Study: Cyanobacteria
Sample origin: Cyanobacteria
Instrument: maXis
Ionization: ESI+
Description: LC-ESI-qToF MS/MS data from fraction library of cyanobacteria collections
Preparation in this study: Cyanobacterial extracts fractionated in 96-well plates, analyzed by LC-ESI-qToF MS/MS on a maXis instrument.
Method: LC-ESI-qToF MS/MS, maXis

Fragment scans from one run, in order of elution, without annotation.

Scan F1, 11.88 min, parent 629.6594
105.0676(41.3), 127.0787(43.8), 131.1050(33.9), 135.1202(36.4), 149.0215(38.0), 187.0662(45.5), 245.1378(48.7), 261.0974(50.4), 301.2092(39.7), 307.2307(39.7), 313.2582(38.0), 314.2741(62.8), 317.2070(37.2), 318.2159(57.0), 354.1392(43.0), 371.2284(35.5), 374.2313(62.8), 375.2533(45.5), 543.2441(40.5), 579.6376(35.5), 613.4785(43.8), 614.5001(38.0), 626.4913(39.7), 627.3140(100.0), 627.3669(78.5), 627.4061(72.7), 627.4382(43.0), 627.5345(47.9)

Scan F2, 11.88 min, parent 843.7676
323.1956(2.1), 375.2480(2.3), 497.3061(13.5), 498.3103(4.5), 519.2928(6.0), 520.2938(2.7), 613.4829(2.5), 775.5336(100.0), 776.5363(43.8), 777.5393(15.6), 778.5371(3.7), 779.5406(2.5), 797.5123(5.7), 798.5181(4.7), 839.4977(3.2)

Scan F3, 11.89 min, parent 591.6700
90.9770(9.8), 135.1179(10.9), 171.1351(10.9), 173.0772(12.9), 187.1482(11.4), 244.2132(17.9), 261.2197(60.4), 262.2323(12.5), 313.2725(70.9), 314.2729(30.2), 317.2488(13.6), 318.9404(10.1), 335.2569(100.0), 335.2995(12.7), 335.3943(10.9), 336.2579(26.3), 352.2596(11.2), 385.1897(10.5), 393.2173(10.9), 483.5252(11.8), 525.2911(29.1), 526.2929(10.3), 573.4875(54.1), 574.4934(39.8), 588.4866(17.1), 589.2971(10.9), 589.3871(12.0), 589.4261(16.4)

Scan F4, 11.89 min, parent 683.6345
99.0457(82.2), 139.1114(65.8), 162.0671(56.2), 246.1295(65.8), 274.2255(57.5), 276.1201(57.5), 280.1520(57.5), 289.1353(56.2), 290.1784(53.4), 291.1638(60.3), 372.1606(56.2), 377.2217(63.0), 391.1958(57.5), 399.2338(83.6), 438.2179(54.8), 442.1003(64.4), 455.2035(100.0), 456.2154(52.1), 495.2675(57.5), 496.2665(53.4), 585.1407(63.0), 613.3381(95.9), 613.3760(60.3), 662.5703(53.4), 663.4618(68.5), 680.4706(74.0), 680.5358(95.9), 681.4795(63.0)

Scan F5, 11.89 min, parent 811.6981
200.9494(34.3), 209.0170(30.7), 222.1480(32.8), 230.1069(32.1), 232.1428(30.7), 247.2126(36.4), 270.9829(34.3), 273.1850(32.1), 291.1995(59.3), 335.2594(30.7), 349.2397(40.0), 502.4041(39.3), 519.3909(39.3), 555.2219(67.9), 558.4590(29.3), 583.2506(100.0), 585.2321(28.6), 607.3000(32.1), 638.3290(32.1), 668.4735(33.6), 681.4645(32.1), 722.4705(30.7), 728.7310(42.2), 808.5970(41.4), 809.4954(34.3), 809.5358(39.3), 809.6180(29.3), 809.8310(52.2)

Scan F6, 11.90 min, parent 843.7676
259.0742(2.5), 299.0681(2.2), 313.2687(3.2), 497.3099(12.7), 498.3092(4.2), 519.2956(4.8), 775.5344(100.0), 776.5370(44.4), 777.5389(15.3), 778.5374(2.5), 797.5112(4.7), 798.5143(2.9)

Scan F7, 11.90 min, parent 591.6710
109.1006(6.1), 121.1006(9.0), 135.1175(8.9), 145.1017(5.5), 147.1162(4.9), 149.1299(8.4), 159.1143(6.5), 163.1447(5.8), 215.0876(5.9), 222.2463(5.3), 228.9286(4.9), 239.2377(6.1), 261.2184(19.1), 262.2223(6.3), 310.2976(5.4), 313.2733(100.0), 314.2749(18.0), 335.2578(63.0), 336.2634(15.1), 337.2576(8.1), 343.2165(5.1), 465.3772(5.3), 573.4847(46.2), 574.4902(21.7), 575.4984(5.5), 588.4633(7.9), 589.4310(7.0), 589.5153(9.7)

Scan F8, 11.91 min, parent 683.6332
147.0607(32.8), 151.0716(32.8), 199.1654(42.2), 225.1629(33.6), 305.1665(35.3), 314.1511(46.6), 347.2612(37.1), 380.3398(31.9), 403.2282(36.2), 422.3327(37.9), 448.6562(55.2), 474.4438(37.1), 495.2640(33.6), 496.1183(31.9), 496.2755(31.9), 551.9898(38.8), 567.3543(36.2), 597.3317(37.1), 611.3484(34.5), 612.2245(38.8), 619.5336(41.4), 663.4575(34.5), 664.7860(39.6), 667.6158(32.8), 680.4702(100.0), 681.3730(59.5), 681.4279(46.6), 681.4933(48.3)

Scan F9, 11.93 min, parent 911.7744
283.2672(2.1), 375.2536(2.2), 475.3284(4.7), 497.3098(10.3), 498.3160(5.9), 519.2868(4.9), 537.2122(2.4), 581.2153(2.5), 582.2156(3.0), 587.2626(2.2), 631.2554(3.8), 632.2534(3.7), 671.4510(2.1), 673.4746(2.1), 724.4860(2.1), 775.5329(100.0), 775.9364(2.2), 776.5344(55.4), 777.5394(9.9), 778.5376(3.7), 778.5796(4.3), 907.6000(3.0), 908.6024(3.4), 908.7257(2.3), 909.5482(4.6), 909.6634(3.6), 909.7447(2.4), 909.8609(3.3)

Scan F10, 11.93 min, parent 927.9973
257.0909(17.1), 258.1064(19.3), 261.1394(17.1), 327.7604(21.2), 335.2163(33.1), 373.1942(17.1), 379.2420(16.7), 497.2442(17.5), 535.2509(20.8), 549.4948(17.1), 583.2598(27.1), 589.4570(22.7), 605.2213(18.2), 615.4939(19.7), 662.4582(18.2), 669.4725(19.0), 671.4650(17.5), 775.5300(40.9), 791.4938(24.9), 861.4836(93.3), 862.4774(100.0), 863.4863(35.0), 888.6431(17.8), 908.8712(19.3), 923.6744(19.7), 924.6462(18.6), 924.7018(29.4), 925.6880(30.1)

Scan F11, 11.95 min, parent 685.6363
150.1263(10.4), 175.0777(5.5), 190.0937(4.8), 218.1505(6.2), 226.9545(5.7), 227.1254(5.0), 251.1906(5.0), 271.0713(8.2), 287.1863(4.8), 303.0665(4.9), 345.2426(9.2), 373.8322(5.5), 409.1465(5.4), 547.1840(5.1), 585.4005(5.6), 590.3892(5.2), 619.6009(4.9), 620.4247(5.2), 642.8010(4.9), 656.9226(6.5), 681.4829(5.8), 681.8748(5.4), 682.4706(6.3), 682.6188(10.2), 683.0756(5.2), 683.4333(100.0), 683.5957(6.3), 683.7102(5.5)

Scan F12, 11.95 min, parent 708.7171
177.1320(9.7), 214.0874(9.2), 321.1616(8.6), 321.2008(8.3), 383.1391(10.2), 435.3111(9.2), 439.2056(36.3), 440.2025(30.6), 495.2655(82.9), 496.2679(57.0), 497.2750(16.2), 551.3276(85.8), 552.3311(27.3), 607.3890(23.7), 608.3853(19.1), 637.4263(11.1), 638.4747(9.2), 663.4506(100.0), 664.4551(44.8), 665.4570(18.5), 683.3408(8.8), 689.4297(10.4), 704.7965(12.4), 705.4939(9.7), 705.5862(11.7), 705.7974(11.9), 706.4987(12.6), 706.5335(12.0)

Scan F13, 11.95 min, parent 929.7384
173.1322(9.6), 198.9769(9.8), 237.2272(9.1), 271.0731(10.2), 295.1584(9.1), 296.9079(8.9), 335.2160(13.6), 337.9682(9.3), 495.1782(9.8), 515.4123(11.5), 519.2139(9.5), 575.2386(8.9), 583.2458(37.5), 584.2526(9.8), 605.2390(10.2), 615.5034(9.8), 616.4993(13.1), 629.4661(9.8), 775.5265(11.0), 861.4760(100.0), 862.4813(30.0), 863.4793(27.4), 864.4742(13.8), 906.5922(10.5), 926.7655(11.4), 927.5344(10.0), 927.7225(78.1), 929.7330(32.5)

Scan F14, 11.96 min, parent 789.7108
108.0789(19.8), 122.1103(20.8), 123.0996(20.8), 125.1080(34.9), 130.1597(44.3), 177.0076(21.7), 243.9386(22.6), 251.2000(19.8), 325.2363(34.0), 430.9357(22.2), 435.3189(20.8), 534.3852(21.7), 551.2744(24.1), 555.0269(23.1), 556.2464(27.8), 556.8519(21.2), 563.4586(100.0), 564.4639(56.6), 588.5002(19.3), 650.4514(25.5), 709.4846(20.3), 725.5263(50.0), 729.5206(20.3), 747.5490(19.8), 775.0151(20.3), 785.5040(37.7), 785.6483(47.7), 787.6243(26.4)

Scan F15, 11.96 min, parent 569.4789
158.9663(36.1), 163.0057(34.7), 165.0112(31.9), 189.1238(30.6), 205.1286(48.6), 217.1084(36.1), 218.1534(36.1), 226.9543(100.0), 244.9602(34.7), 254.2780(31.3), 262.2480(35.4), 265.9717(30.6), 282.3130(50.7), 283.2680(34.7), 343.1973(31.9), 355.1996(36.1), 362.9281(66.0), 430.9165(43.1), 501.2985(36.8), 510.5540(31.9), 521.5880(43.8), 549.4998(32.6), 550.5025(39.6), 553.3925(35.4), 566.3231(36.1), 566.6198(96.5), 567.4954(37.5), 567.6226(52.1)

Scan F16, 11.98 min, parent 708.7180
158.9615(5.1), 226.9581(4.0), 265.9624(4.6), 282.2780(4.6), 383.1403(9.3), 439.2015(23.7), 440.1988(9.1), 495.2643(100.0), 496.2659(24.7), 497.2654(6.6), 551.3249(49.0), 552.3329(29.1), 553.3373(5.3), 554.3397(4.3), 565.6964(4.3), 585.4302(3.9), 607.3881(16.0), 608.3968(5.6), 637.4051(4.4), 638.4153(4.6), 640.9316(4.0), 663.4526(58.7), 664.4562(37.7), 665.4627(4.8), 666.4674(7.8), 705.3893(4.3), 705.5181(4.7), 706.4827(4.0)

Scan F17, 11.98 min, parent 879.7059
151.1327(8.4), 217.1040(92.6), 218.1070(16.1), 226.9527(11.7), 235.1328(6.9), 319.1860(6.5), 430.9228(6.5), 433.3295(6.5), 453.2914(7.9), 462.2401(6.6), 497.2799(7.9), 555.2174(16.7), 556.2193(8.4), 557.2050(7.5), 583.2569(27.5), 584.2511(9.4), 591.2751(7.2), 736.4118(7.9), 775.5430(8.5), 776.5255(12.5), 811.4602(100.0), 812.4593(48.7), 813.4658(16.4), 814.4553(8.5), 815.5157(10.4), 845.1235(10.1), 876.7039(7.9), 877.6838(9.1)

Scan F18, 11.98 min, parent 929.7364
139.1092(7.3), 165.0549(7.4), 226.9482(7.6), 235.2121(9.8), 271.0773(8.1), 336.2188(9.8), 362.9246(11.0), 364.1018(8.1), 534.7495(7.3), 559.2218(8.9), 583.2484(16.3), 605.2231(10.1), 605.2349(12.1), 629.4570(9.8), 672.4889(8.9), 817.8188(7.3), 843.6317(7.3), 859.5445(14.7), 860.5201(8.6), 861.4790(100.0), 862.4782(36.9), 863.4867(26.2), 869.5411(7.6), 916.9700(7.8), 926.6280(9.3), 926.7015(7.6), 927.7246(79.4), 929.7345(18.1)

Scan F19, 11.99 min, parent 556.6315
130.1614(78.2), 134.1115(85.5), 146.9786(87.2), 176.1116(67.3), 197.0731(67.3), 216.9240(69.0), 217.1049(89.1), 225.0254(74.5), 255.2867(67.3), 270.9734(90.9), 279.1940(72.7), 309.2503(81.8), 325.2796(80.0), 339.1623(74.5), 350.9416(72.7), 353.0503(80.0), 358.9451(83.6), 486.5164(76.3), 508.5320(67.3), 509.8986(67.3), 538.5061(80.0), 553.3647(100.0), 553.7955(78.2), 553.8845(74.5), 554.5081(69.0), 554.6340(76.3), 554.8513(74.5), 554.8867(92.7)

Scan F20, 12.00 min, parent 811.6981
135.1411(4.2), 146.1174(5.1), 150.1627(100.0), 151.1650(18.1), 227.0058(8.6), 229.0313(4.3), 266.0222(7.4), 271.0478(16.1), 273.2399(8.8), 329.1005(13.6), 365.3061(5.3), 383.4416(4.5), 439.9327(4.2), 538.0438(7.3), 555.3523(33.6), 556.3540(20.0), 557.3571(8.0), 558.3593(6.1), 583.3894(52.3), 584.3912(19.4), 585.3927(19.5), 606.0468(5.7), 695.7808(4.2), 704.5588(5.0), 786.9419(4.4), 807.6633(6.7), 808.7513(4.6), 809.7987(7.2)

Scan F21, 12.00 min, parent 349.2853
107.9931(37.9), 131.9604(48.4), 243.7466(43.2), 246.1761(51.6), 288.0417(45.3), 291.2184(36.9), 306.3283(54.7), 346.2432(54.7), 347.2115(26.3), 347.2422(100.0), 347.3401(47.4)

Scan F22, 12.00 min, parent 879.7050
106.1009(6.9), 145.0921(7.1), 148.9576(7.2), 217.1570(79.1), 217.1957(7.4), 227.0055(9.2), 249.2173(9.5), 329.1047(7.5), 332.2582(8.3), 335.2196(10.3), 354.3103(8.2), 499.0243(7.2), 527.5430(6.9), 538.0436(9.8), 555.3550(10.2), 557.3631(7.7), 583.3923(20.0), 629.6027(8.2), 756.6247(7.1), 793.7796(11.1), 811.6537(100.0), 812.6611(76.9), 812.7488(7.5), 813.6569(16.0), 814.6579(8.5), 815.6603(8.5), 816.7110(9.7), 875.8990(11.1)

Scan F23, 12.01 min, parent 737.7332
126.1216(40.7), 210.0177(41.6), 211.2597(83.2), 227.0068(79.7), 254.2660(37.2), 317.2563(38.1), 319.3084(43.4), 320.9427(42.5), 332.0463(36.3), 359.2797(38.9), 361.2892(39.8), 400.2726(41.6), 411.4579(37.2), 423.4646(40.7), 431.0265(46.9), 434.5025(41.6), 469.3881(93.8), 471.4276(40.7), 509.4244(100.0), 609.4386(42.5), 663.7901(38.9), 667.5691(46.0), 703.8037(38.9), 706.0016(42.5), 709.5754(37.2), 734.7191(63.7), 735.7028(87.6), 735.7892(46.0)

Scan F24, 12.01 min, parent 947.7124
227.1469(9.0), 233.0453(9.0), 266.0233(10.3), 287.1777(9.0), 297.0683(9.3), 345.1056(10.1), 361.3876(10.1), 399.3017(9.0), 431.0002(9.9), 439.4320(8.6), 522.7136(10.5), 525.4333(9.0), 551.6396(8.6), 583.3991(15.9), 775.7052(14.2), 811.6505(100.0), 812.6586(58.9), 813.6499(15.3), 813.7223(9.0), 816.6542(11.0), 863.7720(8.8), 879.6609(23.9), 880.6658(9.3), 880.7812(9.2), 882.6545(9.5), 901.6499(15.7), 945.8702(10.8), 945.9328(10.1)

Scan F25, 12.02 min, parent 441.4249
112.1026(39.1), 214.2446(38.2), 223.2250(32.7), 264.1086(36.4), 269.7143(33.7), 287.2791(31.8), 305.1243(41.8), 307.3698(34.6), 309.0995(33.7), 328.1536(42.7), 336.4075(31.8), 353.3942(45.5), 371.3416(38.2), 372.3415(36.4), 373.3753(33.7), 390.3942(41.8), 399.3895(31.8), 399.4446(70.0), 410.4252(36.4), 438.4512(74.6), 438.7194(67.3), 439.0445(37.3), 439.4467(69.1), 439.6940(30.9), 441.4300(100.0)

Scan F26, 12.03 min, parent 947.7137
233.0521(9.6), 267.0959(9.0), 347.3478(8.5), 349.2943(9.0), 383.3479(9.8), 473.1306(9.0), 570.4766(9.6), 571.5082(9.4), 572.5129(11.7), 583.5262(17.7), 596.6785(8.7), 635.1870(9.4), 677.7619(8.9), 686.8702(9.2), 697.4106(8.9), 811.2570(8.9), 811.8492(100.0), 812.8488(38.6), 813.8511(24.5), 879.8563(20.2), 880.0743(13.4), 901.8613(10.4), 943.5772(10.2), 944.0023(11.9), 944.3156(8.7), 945.0076(17.9), 945.8774(11.1), 946.2009(10.5)

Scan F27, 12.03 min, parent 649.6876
134.1682(58.8), 155.1034(58.8), 161.2079(51.0), 163.1850(45.1), 193.1435(47.1), 201.0255(46.1), 220.2790(49.0), 227.0534(71.6), 228.0623(48.0), 253.2321(45.1), 277.3475(69.6), 305.3146(44.1), 337.3646(52.0), 407.4693(100.0), 435.5125(47.1), 450.1202(45.1), 477.5773(52.0), 493.5741(47.1), 512.1474(45.1), 547.6523(53.9), 583.8262(50.0), 589.7644(63.7), 615.6252(55.9), 631.7936(63.7), 633.7783(58.8), 633.8134(47.1), 646.7960(55.9), 647.7122(77.5)

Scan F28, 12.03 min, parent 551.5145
122.1514(24.8), 130.0506(18.1), 134.1659(26.7), 156.1536(21.9), 160.1961(18.6), 167.1831(27.1), 171.1410(25.2), 172.1945(19.5), 222.0697(19.5), 243.1644(25.2), 257.2066(21.4), 287.2859(17.6), 300.3411(19.0), 351.3319(20.9), 379.4377(18.1), 407.4950(18.6), 425.4367(21.9), 435.3853(19.0), 437.4351(28.6), 446.6662(19.0), 481.4833(100.0), 492.7776(18.6), 519.0936(18.1), 546.2203(24.3), 547.6912(20.5), 548.6299(32.4), 548.9309(18.1), 549.2574(21.4)

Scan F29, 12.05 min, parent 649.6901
105.1175(27.7), 123.1052(37.0), 138.0920(37.6), 155.1058(48.0), 181.1326(28.9), 193.1324(27.2), 206.1882(34.1), 211.1612(48.5), 227.0576(44.5), 246.2591(27.2), 275.2887(57.2), 321.3965(33.5), 352.4169(37.6), 374.3836(28.3), 379.0833(27.7), 394.4467(34.1), 407.4727(100.0), 448.1089(27.2), 510.5873(33.5), 516.1323(45.7), 551.9848(29.5), 607.7811(28.3), 609.7986(39.9), 612.6476(29.5), 646.7773(42.2), 647.7748(56.7), 647.8924(41.6), 649.6879(65.9)

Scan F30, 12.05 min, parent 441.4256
125.0584(28.6), 171.1983(37.3), 199.1896(32.5), 227.0499(27.8), 235.1009(33.3), 242.1196(39.7), 266.0923(25.4), 273.2132(28.6), 275.2430(33.3), 302.3069(34.1), 314.2329(31.7), 372.3607(34.1), 399.4407(34.1), 438.4554(100.0), 438.7081(28.6), 439.4502(34.1)
